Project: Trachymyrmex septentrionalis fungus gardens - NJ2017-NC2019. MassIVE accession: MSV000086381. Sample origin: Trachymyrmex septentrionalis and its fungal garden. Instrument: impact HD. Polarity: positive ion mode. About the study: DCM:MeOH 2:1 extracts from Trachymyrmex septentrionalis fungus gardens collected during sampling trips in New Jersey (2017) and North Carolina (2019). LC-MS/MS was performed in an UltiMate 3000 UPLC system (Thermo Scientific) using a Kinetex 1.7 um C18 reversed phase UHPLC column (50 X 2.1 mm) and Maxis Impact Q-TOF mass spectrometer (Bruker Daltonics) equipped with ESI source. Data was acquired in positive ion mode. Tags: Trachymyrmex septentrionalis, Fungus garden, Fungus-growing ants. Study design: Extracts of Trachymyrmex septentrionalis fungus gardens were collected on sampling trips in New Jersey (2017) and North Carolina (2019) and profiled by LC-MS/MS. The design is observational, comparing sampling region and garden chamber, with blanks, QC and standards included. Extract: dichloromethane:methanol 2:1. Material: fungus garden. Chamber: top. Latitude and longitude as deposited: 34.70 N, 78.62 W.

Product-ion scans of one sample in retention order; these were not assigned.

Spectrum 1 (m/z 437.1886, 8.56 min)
437.1882 -> 1000; 368.3814 -> 117; 349.1867 -> 76; 435.2093 -> 64; 100.0784 -> 62; 369.3806 -> 54; 123.0127 -> 51; 396.4191 -> 51; 377.1812 -> 50

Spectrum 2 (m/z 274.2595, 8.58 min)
274.2590 -> 1000; 254.2309 -> 205; 106.0537 -> 142; 256.2455 -> 115; 230.2293 -> 106; 70.0283 -> 80; 255.2381 -> 69; 230.1206 -> 54

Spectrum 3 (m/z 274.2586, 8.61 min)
274.2589 -> 1000; 256.2455 -> 226; 254.2312 -> 121; 102.0565 -> 114; 88.0403 -> 71; 213.2213 -> 50; 100.0427 -> 45; 255.2411 -> 41

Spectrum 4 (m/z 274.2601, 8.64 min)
274.2591 -> 1000; 256.2450 -> 230; 106.0537 -> 178; 254.2301 -> 173; 102.0595 -> 99; 230.2292 -> 95; 212.2182 -> 85; 88.0408 -> 80; 257.2502 -> 45

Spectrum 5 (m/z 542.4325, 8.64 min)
542.4344 -> 1000; 540.5336 -> 193; 256.2486 -> 131; 284.2791 -> 103; 311.2814 -> 101; 283.2467 -> 49; 257.2490 -> 33; 312.2901 -> 23; 540.4244 -> 21; 539.4597 -> 20; 124.0570 -> 16; 161.1078 -> 16; 197.0578 -> 14; 274.2558 -> 13; 285.2770 -> 12; 524.4246 -> 12

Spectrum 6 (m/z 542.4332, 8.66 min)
542.4340 -> 1000; 540.5337 -> 133; 311.2827 -> 90; 256.2460 -> 80; 283.2549 -> 49; 284.2780 -> 45; 120.0499 -> 23; 121.0692 -> 20; 312.2933 -> 17; 540.4476 -> 17; 257.2502 -> 15; 285.2853 -> 14; 237.0906 -> 13; 539.4692 -> 13; 123.0880 -> 13; 539.3115 -> 13; 137.0299 -> 12; 265.2528 -> 11

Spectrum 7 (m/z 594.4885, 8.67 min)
594.4871 -> 1000; 312.3149 -> 68; 311.2821 -> 41; 295.1354 -> 35; 547.2880 -> 29; 591.4923 -> 29; 592.4796 -> 28; 340.3410 -> 28; 591.3939 -> 25; 592.6693 -> 23; 310.3015 -> 21; 533.3089 -> 21

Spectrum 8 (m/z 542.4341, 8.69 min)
542.4341 -> 1000; 540.5320 -> 169; 311.2810 -> 87; 284.2763 -> 80; 256.2475 -> 74; 283.2531 -> 54; 539.4734 -> 24; 540.4417 -> 23; 312.2863 -> 23; 174.1058 -> 18; 539.4362 -> 16; 257.2527 -> 16; 124.0578 -> 14; 283.1021 -> 13; 107.0555 -> 12; 237.0912 -> 12; 149.1071 -> 11; 177.0976 -> 11

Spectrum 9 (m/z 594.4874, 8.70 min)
594.4874 -> 1000; 312.3091 -> 70; 592.5019 -> 36; 311.2815 -> 31; 335.1688 -> 30; 310.2989 -> 30; 592.4667 -> 22; 283.2438 -> 22; 549.2996 -> 20; 591.3848 -> 20; 140.0771 -> 20; 591.2629 -> 19; 277.1299 -> 18; 324.2500 -> 17

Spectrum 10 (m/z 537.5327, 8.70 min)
282.2641 -> 1000; 299.2917 -> 194; 281.2818 -> 187; 283.2698 -> 136; 311.2803 -> 91; 256.2469 -> 87; 284.2790 -> 57; 300.2939 -> 46; 264.2551 -> 45; 535.2778 -> 35; 535.3234 -> 35; 237.0918 -> 35

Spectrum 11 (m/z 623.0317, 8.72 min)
623.0316 -> 1000; 540.0030 -> 895; 558.0157 -> 329; 477.9847 -> 275; 393.9629 -> 224; 541.0105 -> 167; 455.9824 -> 158; 475.9883 -> 154; 331.9427 -> 123; 415.9648 -> 107; 413.9692 -> 94; 351.9479 -> 87; 289.9324 -> 81; 353.9497 -> 61; 457.9774 -> 61; 292.9143 -> 53; 620.4308 -> 42; 329.9457 -> 39

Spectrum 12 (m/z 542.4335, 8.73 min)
542.4332 -> 1000; 540.5314 -> 189; 311.2813 -> 168; 256.2479 -> 162; 284.2819 -> 64; 283.2578 -> 53; 539.4761 -> 45; 540.4855 -> 43; 120.0510 -> 26; 312.2880 -> 26; 195.0797 -> 18; 282.2652 -> 17; 284.2473 -> 17; 279.1487 -> 15; 309.1213 -> 14; 366.1949 -> 14; 179.0432 -> 14; 539.4064 -> 14

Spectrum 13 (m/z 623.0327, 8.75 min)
623.0311 -> 1000; 540.0043 -> 996; 477.9857 -> 350; 558.0130 -> 298; 455.9837 -> 196; 475.9911 -> 148; 393.9634 -> 140; 415.9655 -> 140; 413.9691 -> 126; 541.0101 -> 110; 331.9437 -> 108; 351.9486 -> 61; 291.9240 -> 58; 287.9324 -> 57; 125.9620 -> 56; 559.0162 -> 55; 329.9465 -> 53; 411.9742 -> 52

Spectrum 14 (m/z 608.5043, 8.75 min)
608.5044 -> 1000; 605.4192 -> 28; 186.1273 -> 25; 606.4858 -> 20; 437.1800 -> 17; 590.4871 -> 16; 606.4209 -> 14; 283.2486 -> 12; 197.0585 -> 12

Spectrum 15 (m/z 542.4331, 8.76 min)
542.4328 -> 1000; 540.5339 -> 176; 256.2488 -> 164; 311.2811 -> 134; 284.2823 -> 90; 283.2489 -> 61; 539.4805 -> 44; 312.2877 -> 40; 120.0513 -> 38; 285.2855 -> 37; 257.2501 -> 36; 540.4853 -> 33; 540.4482 -> 22; 237.0868 -> 18; 195.0725 -> 17; 540.2742 -> 16; 121.0357 -> 15; 179.0800 -> 15

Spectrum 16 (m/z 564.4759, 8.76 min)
564.4756 -> 1000; 464.3815 -> 259; 562.4646 -> 208; 450.3654 -> 156; 208.1877 -> 154; 451.3726 -> 113; 133.0735 -> 103; 284.2823 -> 102; 480.3774 -> 101; 440.3833 -> 96; 561.3964 -> 94; 311.2823 -> 94; 562.5291 -> 87; 561.5150 -> 80; 282.2607 -> 74; 264.2545 -> 73; 548.4711 -> 67; 465.3856 -> 63

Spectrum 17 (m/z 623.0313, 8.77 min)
623.0322 -> 1000; 540.0046 -> 791; 477.9827 -> 390; 558.0167 -> 289; 393.9625 -> 200; 475.9905 -> 194; 415.9657 -> 150; 455.9870 -> 147; 413.9712 -> 126; 331.9426 -> 123; 541.0093 -> 122; 351.9462 -> 78; 620.5018 -> 75; 620.4237 -> 73; 559.0162 -> 60; 289.9258 -> 54; 125.9603 -> 51; 621.5112 -> 48

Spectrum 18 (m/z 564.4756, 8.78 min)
564.4752 -> 1000; 464.3836 -> 273; 562.4627 -> 204; 208.1889 -> 169; 450.3655 -> 165; 561.5208 -> 120; 312.3128 -> 91; 243.1952 -> 89; 480.3796 -> 89; 284.2794 -> 86; 236.2213 -> 80; 546.4618 -> 78; 311.2809 -> 76; 561.4510 -> 74; 121.0703 -> 73; 245.2108 -> 72; 561.3981 -> 72; 562.5229 -> 69

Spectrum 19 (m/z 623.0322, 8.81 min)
623.0307 -> 1000; 540.0021 -> 799; 477.9834 -> 308; 558.0140 -> 284; 393.9596 -> 186; 475.9879 -> 169; 455.9823 -> 151; 331.9420 -> 140; 415.9700 -> 137; 541.0046 -> 91; 351.9495 -> 73; 413.9712 -> 73; 353.9473 -> 69; 457.9800 -> 52; 373.9579 -> 51; 456.9825 -> 42; 289.9316 -> 40; 333.9439 -> 39

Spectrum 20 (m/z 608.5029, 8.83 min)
608.5036 -> 1000; 186.1246 -> 12; 605.3839 -> 12; 605.4260 -> 11; 605.5185 -> 10; 606.4105 -> 10; 606.5008 -> 10; 365.1524 -> 8; 201.1414 -> 7

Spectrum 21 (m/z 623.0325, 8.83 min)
623.0330 -> 1000; 540.0043 -> 807; 477.9853 -> 361; 558.0141 -> 219; 455.9819 -> 191; 475.9908 -> 172; 393.9639 -> 167; 415.9674 -> 128; 413.9715 -> 114; 541.0059 -> 108; 331.9430 -> 86; 351.9526 -> 70; 478.9797 -> 66; 457.9780 -> 56; 329.9467 -> 47; 621.4351 -> 47; 289.9307 -> 46; 333.9355 -> 42

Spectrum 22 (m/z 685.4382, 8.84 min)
685.4382 -> 1000; 359.0195 -> 59; 683.6273 -> 42; 683.5644 -> 37; 360.0232 -> 35; 437.1815 -> 34; 620.4332 -> 30; 355.0556 -> 29; 225.0249 -> 26; 284.9925 -> 22; 315.1714 -> 21

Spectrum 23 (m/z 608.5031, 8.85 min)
608.5040 -> 1000; 186.1246 -> 20; 606.4847 -> 15; 605.3988 -> 11; 576.4658 -> 11; 210.0897 -> 9; 450.3624 -> 8; 212.1475 -> 7; 606.4186 -> 7; 605.5020 -> 7; 197.0548 -> 6; 64.9381 -> 6; 352.3880 -> 6; 292.2145 -> 6; 159.0930 -> 6; 577.4807 -> 6; 437.1868 -> 5; 119.0567 -> 5

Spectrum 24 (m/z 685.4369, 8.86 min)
685.4370 -> 1000; 359.0161 -> 48; 683.5668 -> 45; 123.0132 -> 33; 284.9930 -> 33; 683.6218 -> 33; 429.0782 -> 27; 682.5259 -> 25; 196.9720 -> 25

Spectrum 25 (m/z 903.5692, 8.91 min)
903.5677 -> 1000; 661.3008 -> 596; 662.3067 -> 334; 575.2598 -> 323; 886.5612 -> 236; 606.2856 -> 211; 520.2454 -> 157; 607.2867 -> 152; 515.2399 -> 144; 592.2656 -> 142; 885.5565 -> 141; 591.2575 -> 136; 576.2724 -> 131; 887.5665 -> 125; 519.2362 -> 112; 901.5518 -> 103; 521.2420 -> 91; 593.2766 -> 85

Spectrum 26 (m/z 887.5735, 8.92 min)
887.5740 -> 1000; 827.5469 -> 24; 516.2545 -> 20; 196.9705 -> 20

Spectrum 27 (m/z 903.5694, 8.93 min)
903.5707 -> 1000; 661.3053 -> 582; 662.3073 -> 481; 575.2660 -> 475; 885.5586 -> 260; 591.2557 -> 254; 606.2880 -> 252; 576.2695 -> 237; 886.5659 -> 181; 520.2424 -> 172; 515.2437 -> 170; 607.2863 -> 130; 901.5557 -> 124; 663.3118 -> 101; 887.5666 -> 99; 521.2524 -> 92; 460.2195 -> 85; 593.2742 -> 72

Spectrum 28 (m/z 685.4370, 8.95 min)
685.4362 -> 1000; 359.0182 -> 43; 683.6290 -> 40; 682.5787 -> 36; 683.5331 -> 35; 683.3000 -> 30; 295.1316 -> 29; 101.0400 -> 26

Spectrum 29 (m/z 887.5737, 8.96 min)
887.5734 -> 1000; 575.2705 -> 42; 593.2721 -> 33; 885.5571 -> 26; 515.2452 -> 21; 575.3162 -> 21; 828.5440 -> 21; 827.5692 -> 20; 576.2687 -> 16; 829.5566 -> 14; 870.7844 -> 13

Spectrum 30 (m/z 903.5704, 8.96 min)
903.5670 -> 1000; 661.3063 -> 774; 575.2621 -> 512; 662.3100 -> 356; 591.2560 -> 292; 576.2672 -> 236; 515.2430 -> 206; 520.2463 -> 193; 592.2634 -> 158; 606.2840 -> 153; 901.5557 -> 141; 887.5620 -> 103; 663.3141 -> 96; 886.5558 -> 95; 593.2822 -> 86; 885.5511 -> 85; 548.2787 -> 79; 871.5367 -> 74

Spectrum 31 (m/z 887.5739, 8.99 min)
887.5731 -> 1000; 575.2654 -> 45; 827.5509 -> 35; 515.2477 -> 25; 828.5496 -> 23; 576.2701 -> 21; 885.5748 -> 20; 870.5791 -> 16; 593.2751 -> 11; 473.2360 -> 11

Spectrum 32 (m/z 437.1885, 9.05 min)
437.1863 -> 1000; 435.1849 -> 102; 435.2326 -> 76; 267.1044 -> 68; 209.0561 -> 61; 193.0609 -> 59; 303.1084 -> 56; 191.0461 -> 48; 64.9428 -> 48; 251.1110 -> 46; 377.1895 -> 46; 361.2252 -> 42

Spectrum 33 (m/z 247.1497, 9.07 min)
124.0577 -> 1000; 148.0605 -> 255; 107.0289 -> 101; 165.0871 -> 75; 189.0922 -> 40; 125.0599 -> 35

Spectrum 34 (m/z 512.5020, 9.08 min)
256.2483 -> 1000; 512.4984 -> 676; 283.2499 -> 632; 509.4530 -> 385; 337.2962 -> 198; 257.2529 -> 194; 284.2500 -> 181; 311.2802 -> 139; 491.4758 -> 127; 510.4584 -> 116; 228.2121 -> 110; 95.0515 -> 93; 492.4792 -> 85; 274.2575 -> 73; 338.3040 -> 67; 267.1067 -> 65; 309.1499 -> 63; 80.9086 -> 60

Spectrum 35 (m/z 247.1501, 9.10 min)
124.0571 -> 1000; 148.0613 -> 242; 165.0891 -> 120; 107.0283 -> 77; 125.0617 -> 48

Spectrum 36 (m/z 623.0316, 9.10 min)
623.0324 -> 1000; 540.0031 -> 921; 477.9843 -> 348; 558.0128 -> 286; 393.9618 -> 192; 455.9812 -> 183; 413.9702 -> 161; 475.9883 -> 160; 541.0064 -> 137; 331.9425 -> 123; 415.9653 -> 119; 351.9498 -> 105; 620.4294 -> 66; 289.9298 -> 65; 269.9217 -> 51; 478.9861 -> 51; 457.9818 -> 50; 287.9389 -> 48

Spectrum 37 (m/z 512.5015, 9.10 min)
256.2462 -> 1000; 283.2493 -> 782; 512.5008 -> 725; 509.4514 -> 388; 337.3006 -> 234; 257.2462 -> 189; 510.4564 -> 130; 491.4730 -> 128; 284.2536 -> 111; 338.3038 -> 95; 492.4808 -> 94; 71.0466 -> 88; 181.0582 -> 76; 311.2805 -> 76; 510.4931 -> 73; 274.2585 -> 71; 509.2636 -> 71; 102.0580 -> 57

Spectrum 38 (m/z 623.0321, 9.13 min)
623.0315 -> 1000; 540.0037 -> 882; 477.9847 -> 383; 558.0137 -> 299; 475.9895 -> 208; 455.9830 -> 202; 393.9629 -> 185; 331.9424 -> 110; 413.9700 -> 107; 415.9652 -> 99; 351.9504 -> 96; 541.0072 -> 78; 289.9288 -> 59; 620.4283 -> 58; 478.9854 -> 55; 457.9769 -> 44; 621.4333 -> 40

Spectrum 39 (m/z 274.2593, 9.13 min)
274.2609 -> 1000; 102.0582 -> 148; 254.2284 -> 124; 256.2467 -> 119; 230.1194 -> 109; 106.0529 -> 105; 255.2335 -> 72; 88.0388 -> 59; 148.0620 -> 57; 230.2292 -> 53

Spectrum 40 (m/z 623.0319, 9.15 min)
623.0311 -> 1000; 540.0048 -> 797; 477.9862 -> 298; 558.0143 -> 275; 393.9637 -> 175; 475.9882 -> 155; 455.9847 -> 133; 331.9421 -> 107; 415.9645 -> 107; 541.0081 -> 98; 413.9694 -> 87; 457.9798 -> 65; 620.4244 -> 56; 351.9487 -> 55; 395.9619 -> 47; 269.9232 -> 40; 329.9472 -> 36

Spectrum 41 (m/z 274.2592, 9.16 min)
274.2591 -> 1000; 256.2505 -> 167; 254.2339 -> 118; 88.0398 -> 108; 272.2443 -> 65; 124.0572 -> 64; 230.2311 -> 51; 100.0425 -> 51; 230.1182 -> 47; 106.0516 -> 41; 257.2552 -> 38

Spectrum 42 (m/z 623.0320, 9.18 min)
623.0311 -> 1000; 540.0037 -> 935; 477.9857 -> 343; 558.0131 -> 294; 393.9617 -> 243; 475.9906 -> 210; 455.9822 -> 139; 415.9678 -> 121; 413.9697 -> 108; 541.0065 -> 94; 331.9426 -> 91; 351.9511 -> 73; 457.9771 -> 66; 289.9283 -> 64; 620.4294 -> 59; 373.9554 -> 47; 352.9364 -> 46; 125.9627 -> 43

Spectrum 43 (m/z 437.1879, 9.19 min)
437.1878 -> 1000; 114.0986 -> 113; 177.0645 -> 58; 184.8624 -> 53

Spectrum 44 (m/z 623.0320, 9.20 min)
623.0316 -> 1000; 540.0040 -> 812; 477.9847 -> 326; 558.0143 -> 282; 475.9889 -> 220; 393.9626 -> 191; 455.9819 -> 170; 413.9698 -> 129; 331.9420 -> 107; 415.9652 -> 99; 541.0070 -> 96; 351.9499 -> 77; 457.9786 -> 66; 620.4222 -> 64; 289.9279 -> 50; 478.9811 -> 46; 333.9393 -> 44; 125.9611 -> 41

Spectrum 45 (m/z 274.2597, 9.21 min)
274.2590 -> 1000; 88.0400 -> 153; 256.2483 -> 149; 254.2343 -> 112; 230.2333 -> 84; 230.1209 -> 75; 70.0277 -> 59; 106.0530 -> 48; 272.2409 -> 47

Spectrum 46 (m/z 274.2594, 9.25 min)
274.2605 -> 1000; 256.2483 -> 270; 254.2307 -> 171; 106.0541 -> 109; 88.0384 -> 66; 212.2195 -> 52; 272.2441 -> 49

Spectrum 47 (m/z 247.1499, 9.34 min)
124.0574 -> 1000; 148.0605 -> 245; 107.0282 -> 105; 165.0893 -> 83; 125.0613 -> 65; 83.0249 -> 45

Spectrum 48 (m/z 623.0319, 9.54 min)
623.0313 -> 1000; 540.0038 -> 894; 477.9855 -> 317; 558.0159 -> 285; 393.9634 -> 208; 475.9884 -> 192; 455.9832 -> 180; 413.9697 -> 125; 415.9663 -> 124; 541.0073 -> 96; 331.9430 -> 92; 351.9509 -> 79; 289.9308 -> 60; 353.9474 -> 45; 457.9791 -> 44; 290.9133 -> 37

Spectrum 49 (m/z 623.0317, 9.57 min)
623.0320 -> 1000; 540.0037 -> 870; 477.9850 -> 352; 558.0146 -> 292; 475.9902 -> 194; 393.9631 -> 184; 455.9821 -> 162; 415.9655 -> 138; 413.9705 -> 127; 331.9423 -> 106; 541.0059 -> 85; 351.9500 -> 80; 457.9787 -> 69; 289.9297 -> 55; 478.9843 -> 42; 353.9449 -> 39; 329.9450 -> 39; 333.9379 -> 37

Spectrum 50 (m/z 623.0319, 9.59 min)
623.0319 -> 1000; 540.0038 -> 838; 477.9850 -> 315; 558.0147 -> 272; 393.9629 -> 176; 475.9894 -> 175; 455.9824 -> 156; 413.9716 -> 120; 415.9668 -> 101; 331.9436 -> 87; 541.0058 -> 87; 351.9496 -> 74; 457.9801 -> 52; 289.9291 -> 50; 353.9467 -> 40; 269.9208 -> 35

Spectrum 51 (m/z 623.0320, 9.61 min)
623.0316 -> 1000; 540.0036 -> 924; 477.9849 -> 360; 558.0150 -> 298; 475.9882 -> 215; 393.9633 -> 203; 455.9816 -> 202; 413.9699 -> 152; 415.9653 -> 132; 331.9433 -> 114; 351.9505 -> 89; 541.0065 -> 86; 289.9298 -> 67; 457.9782 -> 53; 353.9464 -> 50; 373.9567 -> 49; 329.9471 -> 47; 395.9577 -> 46

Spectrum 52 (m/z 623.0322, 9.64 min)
623.0316 -> 1000; 540.0037 -> 927; 477.9853 -> 369; 558.0145 -> 303; 393.9630 -> 210; 475.9899 -> 206; 455.9827 -> 187; 413.9702 -> 139; 415.9662 -> 129; 331.9431 -> 110; 541.0048 -> 107; 351.9504 -> 74; 289.9300 -> 66; 457.9768 -> 53; 333.9387 -> 45; 373.9558 -> 43; 287.9347 -> 42; 269.9224 -> 41

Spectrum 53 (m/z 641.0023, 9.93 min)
602.0226 -> 1000; 622.0241 -> 524; 603.0196 -> 157

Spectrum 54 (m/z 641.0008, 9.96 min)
602.0246 -> 1000; 622.0244 -> 290; 603.0214 -> 269; 320.4772 -> 231

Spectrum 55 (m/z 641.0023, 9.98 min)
602.0222 -> 1000; 622.0273 -> 397
